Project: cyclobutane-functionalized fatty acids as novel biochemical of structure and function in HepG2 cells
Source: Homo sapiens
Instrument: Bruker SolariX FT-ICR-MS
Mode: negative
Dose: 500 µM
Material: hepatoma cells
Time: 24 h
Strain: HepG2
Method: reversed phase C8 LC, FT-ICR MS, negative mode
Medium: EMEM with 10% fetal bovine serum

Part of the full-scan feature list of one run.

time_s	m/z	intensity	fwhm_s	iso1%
2776	981.097	1.0e5	26	-
2780	749.563	8.8e4	12	-
2780	859.602	8.4e4	5	-
2785	1451.927	1.0e5	10	-
2787	808.576	8.6e4	7	-
2788	858.654	1.1e5	18	-
2788	870.523	9.3e4	6	-
2790	896.536	1.1e5	20	-
2790	845.542	8.9e4	6	-
2791	874.554	1.2e5	14	-
2791	459.196	9.8e4	14	-
2798	276.203	5.4e4	9	-
2804	808.576	1.1e5	8	-
2807	830.572	8.8e4	7	-
2809	870.522	1.0e5	12	-
2810	845.542	1.1e5	16	-
2813	1453.934	1.0e5	11	-
2817	874.554	1.0e5	7	-
2820	859.601	1.2e5	29	-
2825	805.558	8.3e4	7	-
2826	790.540	1.1e5	11	-
2827	223.036	6.0e4	20	-
2828	808.576	9.7e4	23	-
2830	459.196	9.1e4	9	-
2830	874.555	8.9e4	8	-
2833	858.654	1.1e5	13	-
2834	981.098	1.4e5	13	-
2835	1426.913	1.3e5	22	-
2837	223.036	5.6e4	5	-
2839	1427.918	1.2e5	18	-
2839	749.562	9.1e4	5	-
2846	845.541	9.3e4	8	-
2858	790.540	1.4e5	12	-
2858	859.602	9.2e4	20	-
2861	816.553	1.0e5	5	-
2862	1428.925	1.0e5	6	-
2867	870.523	9.4e4	10	-
2868	459.196	9.6e4	17	-
2868	874.554	7.9e4	5	-
2870	981.097	1.1e5	31	-
2870	828.084	8.3e4	6	-
2874	858.654	9.8e4	5	-
2875	859.601	1.3e5	22	-
2878	896.536	1.3e5	11	-
2887	858.654	9.1e4	17	-
2889	1401.899	1.1e5	16	-
2892	981.096	1.3e5	15	-
2896	808.576	1.3e5	19	-
2899	790.539	1.1e5	41	-
2899	831.637	7.5e4	9	-
2907	223.036	6.0e4	11	-
2908	830.557	1.4e5	63	-
2908	805.558	1.0e5	14	-
2908	816.553	9.0e4	13	-
2912	845.541	8.0e4	10	-
2920	804.556	1.5e5	148	-
2921	874.554	1.1e5	20	79
2921	830.573	8.0e4	8	-
2923	808.576	1.1e5	15	-
2924	831.636	1.2e5	9	-
2925	223.036	6.1e4	6	-
2926	834.591	8.4e4	6	-
2927	845.543	1.1e5	11	-
2929	823.559	1.1e5	13	-
2930	790.540	1.1e5	15	-
2932	749.563	8.9e4	22	-
2933	803.607	7.7e4	4	-
2936	858.654	1.5e5	34	-
2938	816.553	1.1e5	17	-
2938	459.196	8.4e4	20	-
2939	896.536	9.9e4	22	-
2941	749.563	1.1e5	8	-
2942	805.559	7.6e4	5	-
2943	831.636	9.2e4	15	-
2944	1399.895	1.2e5	12	80
2945	669.086	9.9e4	13	-
2947	1425.908	1.1e5	14	-
2955	816.554	1.2e5	13	-
2955	805.557	1.0e5	6	-
2957	896.536	1.1e5	21	-
2957	859.600	1.1e5	11	-
2963	459.196	9.8e4	11	-
2964	981.097	1.3e5	18	-
2965	803.609	9.9e4	12	-
2967	858.654	1.2e5	16	-
2970	830.558	1.3e5	24	-
2973	223.036	6.0e4	5	-
2978	859.602	1.0e5	11	-
2979	749.563	9.6e4	8	-
2984	816.554	1.0e5	22	-
2987	896.537	9.5e4	6	-
2993	459.196	1.2e5	14	-
2998	830.573	8.8e4	9	-
2999	981.097	1.3e5	56	-
2999	816.553	9.6e4	13	-
3005	845.542	7.3e4	8	-
3006	875.557	9.0e4	12	-
3007	742.520	6.8e4	6	-
3008	750.510	8.9e4	10	-
3009	896.537	1.3e5	19	-
